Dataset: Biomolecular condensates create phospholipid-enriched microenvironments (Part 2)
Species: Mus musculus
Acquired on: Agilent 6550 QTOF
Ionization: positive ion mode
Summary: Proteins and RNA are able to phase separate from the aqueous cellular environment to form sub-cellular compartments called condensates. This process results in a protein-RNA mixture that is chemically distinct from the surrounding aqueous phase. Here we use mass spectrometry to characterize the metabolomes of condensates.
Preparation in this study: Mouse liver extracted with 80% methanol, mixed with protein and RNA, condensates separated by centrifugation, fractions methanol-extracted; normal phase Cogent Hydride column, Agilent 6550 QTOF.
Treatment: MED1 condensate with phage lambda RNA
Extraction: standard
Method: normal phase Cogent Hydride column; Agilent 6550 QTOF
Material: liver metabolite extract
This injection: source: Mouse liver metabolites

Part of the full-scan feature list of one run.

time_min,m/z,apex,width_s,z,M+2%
8.61,132.1,1.2e6,7,1,-
8.62,86.1,2.5e5,8,-,-
8.66,131.1,1.1e5,51,-,-
8.71,331.1,4.4e5,47,1,9
8.71,235.1,3.4e5,40,1,-
8.72,315.1,4.4e5,47,1,-
8.79,274.1,1.1e5,11,-,-
8.81,371.3,8.5e4,9,-,-
8.82,132.1,1.1e6,8,1,-
8.82,86.1,3.1e5,8,1,-
8.82,178.1,1.8e5,11,-,-
8.82,910.6,5.2e4,11,1,-
8.84,832.6,3.3e5,9,1,-
8.84,834.6,3.0e5,9,1,16
8.84,830.6,1.1e5,11,1,-
8.84,912.6,5.0e4,12,1,-
8.86,162.1,1.1e5,9,-,-
8.89,810.6,5.9e5,10,1,16
8.89,888.6,9.1e4,12,1,21
8.91,806.6,2.3e6,9,1,-
8.91,884.5,3.3e5,9,1,-
8.91,804.6,1.5e5,10,1,-
8.97,782.6,2.0e6,9,1,-
8.97,780.6,5.2e5,10,1,-
8.97,860.5,3.1e5,10,1,-
8.97,858.5,8.7e4,10,1,-
8.99,343.3,1.9e5,8,1,-
8.99,778.5,4.4e4,9,1,-
9.01,309.1,1.0e5,7,-,-
9.04,862.6,1.7e5,11,1,-
9.06,784.6,9.1e5,11,1,-
9.06,786.6,7.9e5,9,1,15
9.06,864.6,1.4e5,9,1,20
9.09,264.1,7.5e5,13,1,2
9.09,560.1,9.3e4,21,1,-
9.11,234.1,9.7e4,16,-,-
9.11,834.5,5.7e4,11,-,-
9.11,233.1,4.4e4,16,-,-
9.12,756.6,3.6e5,10,1,-
9.12,302.0,4.1e4,15,-,-
9.14,758.6,3.5e6,9,1,30
9.14,836.5,5.5e5,10,1,-
9.14,190.1,1.0e5,11,-,-
9.14,130.1,3.9e4,21,-,-
9.15,280.1,1.5e5,18,1,-
9.15,148.1,8.9e4,11,-,-
9.17,262.1,7.1e4,17,-,-
9.20,732.6,1.8e5,9,1,-
9.20,730.5,7.7e4,8,1,-
9.20,282.1,4.6e4,19,-,-
9.22,180.1,3.7e5,9,1,-
9.22,134.0,2.9e5,9,-,-
9.22,734.6,1.7e5,9,1,11
9.22,88.0,8.5e4,11,-,-
9.25,205.1,5.4e4,12,-,-
9.29,348.1,1.3e5,6,-,-
9.29,231.1,8.0e4,9,-,-
9.29,368.1,4.5e4,9,-,-
9.30,118.1,1.6e6,9,1,-
9.30,72.1,2.5e5,9,-,-
9.30,131.1,9.0e4,40,-,-
9.34,355.0,1.4e5,9,-,-
9.34,357.0,7.2e4,8,1,-
9.34,359.0,4.8e4,8,-,-
9.35,251.1,8.9e4,6,-,-
9.39,321.1,1.3e5,21,1,-
9.40,220.1,4.3e5,12,1,-
9.42,470.1,6.0e5,10,1,7
9.42,114.1,3.2e5,8,-,-
9.42,310.1,1.7e5,16,1,-
9.42,60.0,4.9e4,135,-,-
9.42,292.1,4.4e4,24,-,-
9.44,349.0,5.8e5,15,1,-
9.44,351.0,2.3e5,15,1,16
9.44,641.1,4.5e4,19,-,-
9.45,354.1,1.3e5,7,1,-
9.45,697.0,6.3e4,14,1,-
9.47,261.1,6.0e4,8,-,-
9.47,699.0,5.3e4,13,1,-
9.49,224.1,4.2e4,111,-,-
9.52,371.1,1.8e5,19,1,-
9.55,177.1,4.7e4,29,-,-
9.57,89.1,5.5e4,74,-,-
9.59,159.1,5.0e4,11,-,-
9.60,102.1,8.7e4,8,-,-
9.60,317.1,4.4e4,90,-,-
9.62,120.1,4.9e5,6,-,-
9.68,385.1,2.6e5,22,1,-
9.70,307.1,2.3e7,23,1,3
9.70,174.1,1.9e5,19,-,-
9.72,261.1,1.1e5,17,-,-
9.72,201.1,5.5e4,10,-,-
9.73,203.1,1.3e5,12,-,-
9.73,346.1,5.6e4,13,-,-
9.75,291.1,2.2e5,14,-,-
9.75,365.2,4.2e4,9,-,-
9.78,329.1,8.1e5,14,1,-
9.78,345.1,4.7e5,11,1,8
9.78,310.1,2.0e5,8,-,-
9.78,615.2,1.1e5,7,-,-
9.78,310.1,8.2e4,15,-,-
9.83,407.1,4.7e4,5,-,-
9.85,290.3,1.3e5,13,-,-
9.87,263.1,1.5e5,12,-,-
9.88,210.1,1.2e5,8,-,-
9.92,205.1,1.9e5,9,-,-
9.93,148.1,1.3e6,6,1,-
9.93,315.1,2.0e5,9,-,-
9.93,331.1,2.0e5,9,1,-
9.93,130.1,1.9e5,8,-,-
9.93,84.0,7.4e4,6,-,-
9.93,102.1,4.7e4,7,-,-
9.95,295.1,1.5e5,9,-,-
9.98,249.1,4.6e5,12,1,-
9.98,118.1,5.9e4,19,-,-
9.98,306.1,4.6e4,8,-,-
9.98,176.1,4.1e4,7,-,-
10.02,330.1,2.2e5,13,-,-
10.03,314.1,3.2e5,13,-,-
10.03,370.1,1.2e5,14,-,-
10.06,292.1,2.0e7,13,-,-
10.06,159.1,1.0e5,15,-,-
10.08,246.1,1.0e5,11,-,-
10.10,188.1,2.8e5,11,-,-
10.10,349.1,2.6e5,5,1,-
10.10,186.1,9.9e4,12,-,-
10.13,234.1,1.8e5,13,-,-
10.13,703.6,1.7e5,10,1,-
10.13,118.1,5.3e4,12,-,-
10.15,217.1,4.0e5,6,1,-
10.15,636.1,1.2e5,6,-,-
10.15,345.1,4.0e4,6,-,-
10.16,90.1,3.5e5,8,-,-
10.16,44.0,1.2e5,7,-,-
10.16,345.0,8.0e4,7,-,-
10.18,346.0,2.4e5,6,1,-
10.18,637.1,1.4e5,7,-,-
10.21,638.1,1.8e5,8,1,-
10.26,371.1,1.1e5,36,-,-
10.28,143.1,9.4e4,33,-,-
10.31,127.1,2.8e5,7,-,-
10.31,568.3,1.8e5,8,1,-
10.33,247.1,1.3e5,74,-,-
10.39,607.2,5.5e5,6,1,20
10.39,315.1,2.1e5,8,1,-
10.39,899.2,6.6e4,6,-,-
10.41,293.2,1.5e6,7,-,-
10.48,147.1,3.8e5,10,-,-
10.48,130.1,1.8e5,10,-,-
10.51,233.1,7.1e4,33,-,-
10.53,189.1,2.6e5,35,1,-
10.53,332.6,5.3e4,7,-,-
10.54,520.3,5.8e5,8,1,-
10.54,664.1,3.4e5,8,1,-
10.54,187.1,1.0e5,18,-,-
10.56,598.3,7.8e4,8,-,-
10.56,454.4,6.2e4,7,-,-
10.58,568.3,1.1e6,8,1,9
10.58,646.3,1.2e5,7,1,-
10.58,448.3,7.9e4,8,-,-
10.59,574.3,1.0e5,8,1,-
10.59,217.1,5.7e4,10,-,-
10.61,452.4,4.2e4,6,-,-
10.63,622.3,1.5e5,8,-,-
10.63,118.1,4.1e4,13,-,-
10.64,544.3,1.3e6,8,1,18
10.64,602.3,2.4e5,8,1,-
10.64,235.1,1.7e5,18,-,-
10.66,426.4,3.9e5,8,1,23
10.66,180.1,6.1e4,8,-,-
10.68,524.4,2.4e6,9,1,5
10.68,600.3,5.4e4,8,-,-
10.71,522.4,1.0e6,8,1,-
10.71,542.3,1.4e5,7,1,-
10.71,424.3,1.3e5,8,1,-
10.73,230.1,2.2e5,8,-,-
10.73,234.1,2.2e5,9,-,-
10.74,400.3,1.2e5,7,-,-
10.74,510.4,6.1e4,7,-,-
10.78,520.3,9.9e5,9,1,-
10.78,398.3,4.6e4,6,-,-
10.83,496.3,2.0e6,9,1,4
10.88,116.1,5.4e4,8,-,-
10.88,624.1,5.2e4,14,-,-
10.94,293.1,2.4e7,83,-,-
10.94,296.1,8.7e4,44,-,-
10.94,274.3,7.2e4,5,-,-
11.02,294.1,5.4e6,43,1,-
11.02,293.2,2.0e6,22,-,-
11.04,160.1,4.5e5,43,1,-
11.11,623.1,3.7e5,9,1,-
11.11,915.2,1.9e5,7,1,-
11.12,331.0,1.5e5,27,-,-
11.12,857.2,9.9e4,6,1,-
11.14,235.1,8.7e6,8,1,1
11.16,217.1,6.5e4,11,-,-
11.17,185.2,6.7e4,8,-,-
11.22,132.1,9.7e5,8,1,-
11.26,139.1,1.1e5,11,-,-
11.27,348.1,4.8e5,9,1,-
11.27,143.1,8.2e4,22,-,-
11.29,189.1,2.4e5,22,-,-
11.29,141.1,4.1e4,5,-,-
11.30,235.2,5.6e5,10,1,-
11.30,254.2,7.3e4,9,-,-
11.30,171.1,6.4e4,12,-,-
11.32,104.1,1.9e5,10,-,-
11.34,307.1,2.6e6,18,1,2
11.34,233.1,6.4e4,21,-,-
11.37,173.1,6.6e4,15,-,-
11.39,125.1,5.4e4,9,-,-
11.40,249.1,1.2e6,8,1,-
11.40,240.2,7.1e4,10,-,-
11.42,187.1,5.0e6,8,1,-
11.45,210.1,2.4e6,7,1,1
11.47,125.1,1.4e5,9,-,-
11.47,201.1,6.0e4,10,-,-
11.47,127.1,4.4e4,7,-,-
11.50,122.1,8.6e5,9,1,-
11.50,226.2,3.2e5,8,1,-
11.50,157.1,5.6e4,13,-,-
11.52,60.1,5.2e4,9,-,-
11.54,613.2,5.0e5,10,1,13
11.54,352.1,1.9e5,9,1,-
11.54,199.0,5.9e4,9,-,-
11.55,143.1,2.4e5,9,1,-
11.57,288.2,9.4e4,9,1,-
11.57,69.0,9.3e4,11,-,-
11.57,138.1,8.0e4,9,-,-
11.57,319.0,5.1e4,9,-,-
11.59,212.2,7.3e4,8,-,-
11.60,111.1,1.8e5,11,-,-
11.62,124.1,3.5e5,9,-,-
11.64,216.1,4.0e4,8,-,-
11.65,102.1,1.8e5,8,-,-
11.65,190.2,8.8e4,6,-,-
11.65,235.2,5.8e4,6,-,-
11.69,97.1,6.0e4,7,-,-
11.70,177.1,8.1e4,11,-,-
11.72,118.1,1.3e7,13,1,-
11.73,176.1,1.9e6,10,1,-
11.73,315.1,4.2e5,12,1,-
11.73,122.1,1.4e5,7,-,-
11.75,225.1,4.3e4,5,-,-
11.75,629.2,4.0e4,9,-,-
11.79,351.2,1.6e6,53,1,2
11.79,198.2,4.9e4,12,-,-
11.80,187.1,3.0e5,9,1,-
11.82,59.1,3.1e5,116,-,-
11.85,202.2,4.7e4,5,-,-
11.90,367.1,2.7e5,69,1,-
11.90,191.1,1.6e5,8,1,-
11.90,337.9,4.5e4,9,-,-
11.98,277.1,4.3e4,7,-,-
12.03,205.1,8.7e4,8,-,-
12.05,158.1,3.2e5,11,1,-
12.08,144.1,8.8e5,10,1,5
12.08,202.2,8.9e4,11,-,-
12.10,138.1,1.0e5,10,-,-
12.10,156.1,6.7e4,9,-,-
12.12,260.2,4.2e5,9,1,-
12.25,191.1,2.7e5,9,1,-
12.27,143.1,7.6e4,17,-,-
12.53,365.2,1.2e5,117,-,-
12.56,173.1,1.2e5,66,1,-
12.58,177.1,1.7e6,9,1,1
12.60,246.2,1.3e5,15,1,-
12.66,247.2,1.1e5,20,1,-
12.70,205.1,2.2e5,9,1,-
12.78,186.1,1.5e5,12,-,-
12.89,248.1,5.0e4,8,-,-
13.14,232.2,1.7e6,10,1,1
13.14,129.1,1.2e6,14,1,-
13.14,276.2,4.1e4,10,-,-
13.67,224.1,5.7e5,22,1,-
13.74,306.2,7.2e4,9,-,-
13.79,261.1,2.1e5,8,1,-
13.79,262.1,4.9e4,8,-,-
13.82,218.1,3.9e5,10,1,-
13.84,194.1,4.7e4,17,-,-
13.87,290.2,4.0e4,8,-,-
13.89,276.1,1.0e5,8,-,-
14.28,189.1,5.0e5,220,1,-
14.28,371.1,1.4e5,230,-,-
14.28,249.1,4.5e4,276,-,-
14.32,248.2,4.0e5,11,1,-
14.50,204.1,3.2e6,11,1,1
14.66,141.1,5.3e4,16,-,-
14.73,247.1,1.3e5,294,-,-
14.75,385.1,4.1e4,273,-,-
14.78,131.1,6.9e4,202,-,-
14.81,292.1,4.7e5,365,-,-
15.14,162.1,4.2e6,12,1,1
15.24,147.1,8.1e4,17,-,-
15.32,258.1,2.2e6,11,1,1
15.32,336.1,2.7e5,11,1,-
15.34,362.1,5.5e4,12,-,-
16.40,307.1,6.7e6,314,-,-
16.53,308.1,7.5e5,316,-,-
16.61,309.1,1.4e5,302,-,-
16.90,235.1,5.1e5,269,1,-
17.31,160.1,3.0e5,337,-,-
17.33,132.1,1.2e5,336,-,-
17.36,296.1,5.7e4,332,-,-
17.44,294.1,3.5e6,330,1,-
17.64,930.2,4.9e4,59,-,-
17.81,346.0,2.7e5,46,-,-
17.81,638.1,5.8e4,54,-,-
18.25,146.1,5.5e4,16,-,-
18.37,133.1,8.7e4,22,-,-
18.42,147.1,1.3e5,26,-,-
19.25,367.1,1.7e5,177,-,-
19.30,337.1,6.8e4,54,-,-
19.31,314.1,2.5e5,88,-,-
19.31,330.1,1.8e5,95,-,-
19.36,160.1,2.9e5,21,1,-
19.39,329.1,1.5e6,93,-,-
19.58,315.1,9.5e6,116,1,2
19.69,184.1,8.5e4,16,-,-
21.20,294.1,1.4e6,177,-,-
21.41,309.1,9.2e4,105,-,-
21.51,316.1,2.1e5,8,-,-
21.61,307.1,4.5e6,185,-,-
22.04,353.2,4.5e4,187,-,-
22.12,351.2,1.7e6,181,1,-
22.24,59.1,3.0e5,467,-,-
22.87,318.9,4.1e4,233,1,-
23.03,307.1,5.1e6,15,-,-
23.15,313.0,5.8e4,187,-,-
23.21,205.2,8.2e4,22,-,-
23.30,328.0,7.1e4,166,-,-
23.32,314.0,2.3e5,189,-,-
23.51,365.2,5.5e5,282,-,-
23.58,294.1,4.4e5,12,-,-
23.58,315.0,4.4e4,184,-,-
23.60,366.2,9.0e4,270,-,-
23.70,350.2,5.2e4,211,-,-
23.71,294.1,4.4e5,16,-,-
23.71,235.1,3.0e5,129,-,-
23.99,321.1,4.4e4,216,-,-
24.04,236.0,5.3e4,161,-,-
24.07,292.1,9.7e5,161,-,-
24.09,309.1,1.9e5,179,-,-
24.12,174.1,5.4e4,177,-,-
24.14,307.1,9.2e6,174,-,-
24.24,294.1,5.8e5,24,-,-
24.24,358.0,4.8e4,220,-,-
24.26,308.1,1.0e6,177,-,-
24.37,294.1,7.7e5,8,-,-
24.44,294.1,8.1e5,4,-,-
24.55,293.1,8.3e6,39,-,-
24.55,329.1,2.9e5,107,-,-
25.22,294.1,1.2e6,107,1,-
25.33,293.1,1.1e7,103,-,-
25.43,316.1,1.3e5,56,-,-
25.86,329.1,4.8e5,106,1,-
25.86,317.1,4.3e4,9,-,-
25.93,314.1,8.2e4,201,-,-
25.93,317.1,4.6e4,12,-,-
26.29,315.1,2.2e6,71,1,2
26.44,171.1,5.4e4,129,1,-
26.56,156.1,4.9e4,4,1,-
26.57,170.1,2.6e6,7,1,-
26.57,208.1,1.6e5,4,1,11
26.57,111.1,1.2e5,5,1,9
26.57,184.1,8.7e4,3,1,-
26.57,198.2,6.2e4,7,1,5
26.57,147.1,4.0e4,6,-,-
26.59,136.9,3.4e5,4,1,15
26.59,208.1,2.3e5,4,1,7
26.59,234.9,1.9e5,4,1,23
26.59,332.9,1.6e5,4,1,28
26.59,369.0,1.3e5,10,1,14
26.59,39.0,1.2e5,4,-,-
26.59,265.2,1.1e5,5,1,-
26.59,236.2,1.1e5,4,-,-
26.59,407.0,6.7e4,6,1,23
26.59,444.9,4.2e4,5,-,-
26.61,104.1,1.5e6,4,1,-
26.61,134.1,1.7e5,4,-,-
26.61,156.1,9.6e4,6,1,7
26.61,178.1,6.6e4,5,1,-
26.61,184.1,6.3e4,5,1,-
26.61,115.1,6.2e4,4,1,-
26.61,102.1,5.8e4,5,-,-
26.62,148.1,6.2e4,10,-,-
26.64,157.2,5.2e4,6,1,5
26.67,117.1,5.8e4,8,-,-
26.72,59.1,3.4e5,12,1,-
26.72,176.1,4.1e4,11,-,-
26.75,365.2,3.2e5,7,1,3
26.75,661.1,6.4e4,23,1,19
26.77,351.2,5.4e5,9,1,3
26.77,330.1,6.7e4,22,-,-
26.79,331.1,1.3e6,29,1,8
26.80,345.1,3.6e5,36,1,9
26.89,645.1,4.1e4,61,-,-
27.58,330.1,6.3e4,68,-,-
